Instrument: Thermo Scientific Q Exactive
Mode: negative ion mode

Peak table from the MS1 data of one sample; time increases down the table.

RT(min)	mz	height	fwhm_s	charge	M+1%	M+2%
1.05	161.936	1.1e5	6	-	-	-
1.06	159.939	2.9e5	6	-	-	-
1.06	142.925	8.6e4	5	-	-	-
1.09	143.916	1.0e5	5	-	-	-
1.10	626.271	7.1e4	3	-	-	-
1.12	598.130	2.2e5	2	-	-	-
1.12	672.149	2.0e5	2	1	49	-
1.12	746.168	1.5e5	2	-	-	-
1.13	735.119	8.7e4	3	-	-	-
1.13	430.390	4.9e4	5	-	-	-
1.14	671.107	1.9e5	6	-	-	-
1.14	865.501	1.7e5	6	1	52	-
1.14	581.049	1.5e5	5	-	-	-
1.14	455.318	1.5e5	4	-	-	-
1.14	433.140	1.3e5	7	-	-	-
1.14	137.061	1.1e5	3	-	-	-
1.14	483.222	1.0e5	3	-	-	-
1.15	507.030	3.3e5	6	-	-	-
1.15	250.145	3.1e5	6	-	-	-
1.15	607.094	3.1e5	5	-	-	-
1.15	265.075	2.1e5	10	-	-	-
1.15	655.421	2.0e5	7	1	56	-
1.15	205.160	1.9e5	6	-	-	-
1.15	395.244	1.9e5	7	-	-	-
1.15	455.191	1.8e5	6	-	-	-
1.15	451.306	1.7e5	7	-	-	-
1.15	117.929	1.6e5	9	-	-	-
1.15	507.085	1.6e5	6	-	-	-
1.15	236.096	1.6e5	8	-	-	-
1.15	352.213	1.5e5	5	-	-	-
1.15	484.305	1.5e5	6	-	-	-
1.15	317.072	1.3e5	5	-	-	-
1.15	441.303	1.1e5	5	-	-	-
1.16	343.170	3.1e5	8	-	-	-
1.16	672.138	3.0e5	3	-	-	-
1.16	74.990	2.6e5	6	-	-	-
1.16	543.082	2.3e5	4	-	-	-
1.16	415.288	1.7e5	7	-	-	-
1.16	449.043	1.6e5	3	-	-	-
1.16	196.011	1.5e5	9	-	-	-
1.16	445.084	1.3e5	3	-	-	-
1.16	92.022	1.3e5	5	-	-	-
1.16	282.995	1.1e5	6	-	-	-
1.16	456.182	1.1e5	4	-	-	-
1.16	509.027	9.8e4	3	-	-	-
1.17	427.287	3.5e5	7	1	31	-
1.17	413.272	3.1e5	5	-	-	-
1.17	167.020	2.2e5	6	-	-	-
1.17	357.014	2.2e5	6	-	-	-
1.17	410.222	1.8e5	8	-	-	-
1.17	431.032	1.7e5	5	-	-	-
1.17	685.543	1.6e5	5	-	-	-
1.17	467.244	1.6e5	5	-	-	-
1.17	461.312	1.5e5	4	-	-	-
1.17	353.200	1.4e5	3	-	-	-
1.17	669.163	1.3e5	3	-	-	-
1.17	443.319	1.2e5	6	-	-	-
1.17	372.275	1.1e5	4	-	-	-
1.17	91.957	1.1e5	3	-	-	-
1.17	91.021	9.3e4	3	-	-	-
1.18	390.046	3.5e5	6	-	-	-
1.18	866.592	2.8e5	4	1	73	-
1.18	443.247	2.3e5	7	-	-	-
1.18	242.056	2.1e5	7	-	-	-
1.18	479.070	1.9e5	5	-	-	-
1.18	722.598	1.7e5	5	-	-	-
1.18	413.291	1.6e5	6	-	-	-
1.18	653.301	1.6e5	4	-	-	-
1.18	226.007	1.3e5	11	-	-	-
1.18	462.352	1.3e5	6	-	-	-
1.18	412.343	1.2e5	4	-	-	-
1.18	367.358	1.2e5	3	-	-	-
1.18	508.030	1.2e5	4	-	-	-
1.18	376.271	1.1e5	5	-	-	-
1.18	493.085	9.4e4	2	-	-	-
1.18	713.574	8.9e4	3	-	-	-
1.19	838.560	1.5e5	3	-	-	-
1.19	479.337	1.2e5	7	-	-	-
1.19	426.291	1.0e5	4	-	-	-
1.20	816.576	3.5e5	5	1	54	-
1.20	433.012	2.8e5	6	-	-	-
1.20	466.302	2.6e5	5	-	-	-
1.20	405.286	2.5e5	4	-	-	-
1.20	666.451	2.4e5	2	-	-	-
1.20	337.133	2.3e5	3	-	-	-
1.20	315.058	2.1e5	6	-	-	-
1.20	375.025	2.1e5	6	-	-	-
1.20	635.492	1.8e5	2	-	-	-
1.20	394.259	1.8e5	2	-	-	-
1.20	273.127	1.7e5	3	-	-	-
1.20	339.327	1.5e5	4	-	-	-
1.20	226.025	1.2e5	6	-	-	-
1.20	475.224	1.2e5	3	-	-	-
1.20	299.081	1.1e5	5	-	-	-
1.21	321.174	2.7e5	5	-	-	-
1.21	309.280	2.0e5	3	-	-	-
1.21	432.221	1.9e5	2	-	-	-
1.21	325.311	1.8e5	2	-	-	-
1.21	289.184	1.4e5	2	-	-	-
1.21	434.237	1.3e5	2	-	-	-
1.21	359.187	1.3e5	2	-	-	-
1.22	223.134	3.5e5	7	-	-	-
1.22	221.155	3.1e5	10	-	-	-
1.22	358.993	2.7e5	3	-	-	-
1.22	377.004	2.3e5	3	-	-	-
1.22	658.517	2.1e5	2	-	-	-
1.22	343.286	1.8e5	2	-	-	-
1.22	275.169	1.6e5	2	-	-	-
1.22	79.956	1.4e5	2	-	-	-
1.22	315.254	3.4e5	2	-	-	-
1.22	356.190	3.1e5	2	-	-	-
1.22	241.217	3.1e5	3	-	-	-
1.22	339.290	2.9e5	3	-	-	-
1.22	630.485	2.7e5	2	-	-	-
1.22	301.006	2.4e5	5	-	-	-
1.22	328.232	2.3e5	2	-	-	-
1.22	325.275	2.0e5	2	-	-	-
1.22	363.202	1.6e5	11	-	-	-
1.22	449.053	1.4e5	2	-	-	-
1.22	172.106	1.2e5	9	-	-	-
1.22	419.229	1.1e5	4	-	-	-
1.23	317.160	3.3e5	8	-	-	-
1.23	272.169	3.0e5	3	-	-	-
1.23	331.176	2.9e5	6	-	-	-
1.23	313.238	2.9e5	3	-	-	-
1.23	286.185	2.7e5	3	-	-	-
1.23	480.309	2.3e5	2	-	-	-
1.23	295.228	2.1e5	3	-	-	-
1.23	311.223	2.0e5	3	-	-	-
1.23	447.134	1.8e5	2	-	-	-
1.23	257.176	1.8e5	3	-	-	-
1.23	304.159	1.8e5	3	-	-	-
1.23	313.275	1.7e5	4	-	-	-
1.23	249.150	1.6e5	9	-	-	-
1.23	355.285	1.6e5	3	-	-	-
1.23	375.202	1.5e5	8	-	-	-
1.23	155.108	1.5e5	9	-	-	-
1.23	405.213	1.4e5	7	-	-	-
1.23	373.187	1.4e5	11	-	-	-
1.23	307.140	1.4e5	6	-	-	-
1.23	357.192	1.3e5	3	-	-	-
1.23	359.208	1.2e5	6	-	-	-
1.23	351.166	1.2e5	11	-	-	-
1.23	241.181	1.1e5	6	-	-	-
1.23	287.114	1.1e5	8	-	-	-
1.23	153.092	1.1e5	7	-	-	-
1.23	277.145	9.7e4	5	-	-	-
1.24	309.171	3.5e5	3	-	-	-
1.24	333.156	3.1e5	7	-	-	-
1.24	276.127	3.0e5	3	-	-	-
1.24	275.150	3.0e5	9	-	-	-
1.24	213.150	3.0e5	8	-	-	-
1.24	257.139	2.8e5	7	-	-	-
1.24	269.139	2.7e5	10	-	-	-
1.24	335.171	2.5e5	9	-	-	-
1.24	285.207	2.4e5	5	-	-	-
1.24	349.187	2.3e5	6	-	-	-
1.24	253.145	2.3e5	6	-	-	-
1.24	239.129	2.3e5	7	-	-	-
1.24	347.171	2.2e5	6	-	-	-
1.24	327.254	2.1e5	3	-	-	-
1.24	236.105	2.1e5	6	-	-	-
1.24	315.145	2.0e5	7	-	-	-
1.24	241.145	2.0e5	5	-	-	-
1.24	315.181	2.0e5	7	-	-	-
1.24	247.119	2.0e5	8	-	-	-
1.24	271.119	2.0e5	9	-	-	-
1.24	451.213	1.9e5	4	-	-	-
1.24	391.198	1.8e5	6	-	-	-
1.24	180.034	1.5e5	11	-	-	-
1.24	227.129	1.5e5	9	-	-	-
1.24	241.108	1.5e5	15	-	-	-
1.24	329.161	1.5e5	6	-	-	-
1.24	285.134	1.4e5	7	-	-	-
1.24	345.156	1.3e5	5	-	-	-
1.24	285.171	1.2e5	6	-	-	-
1.24	283.192	1.2e5	4	-	-	-
1.24	393.213	1.1e5	5	-	-	-
1.24	209.155	1.1e5	7	-	-	-
1.24	289.166	8.7e4	10	-	-	-
1.25	275.114	2.8e5	9	-	-	-
1.25	191.092	2.2e5	9	-	-	-
1.25	299.150	1.9e5	10	-	-	-
1.25	229.144	1.6e5	7	-	-	-
1.25	240.106	1.5e5	3	-	-	-
1.25	329.190	1.4e5	5	-	-	-
1.25	181.009	1.2e5	10	-	-	-
1.25	137.991	1.1e5	9	-	-	-
1.25	219.124	9.2e4	7	-	-	-
1.25	153.031	8.3e4	13	-	-	-
1.26	289.129	3.5e5	8	-	-	-
1.26	283.029	2.4e5	10	-	-	-
1.26	229.108	2.0e5	10	-	-	-
1.26	164.035	1.8e5	10	-	-	-
1.26	287.150	1.4e5	8	-	-	-
1.26	365.182	1.3e5	6	-	-	-
1.26	110.025	1.3e5	13	-	-	-
1.26	213.113	1.0e5	10	-	-	-
1.26	235.974	1.0e5	10	-	-	-
1.27	314.946	3.5e5	12	-	-	-
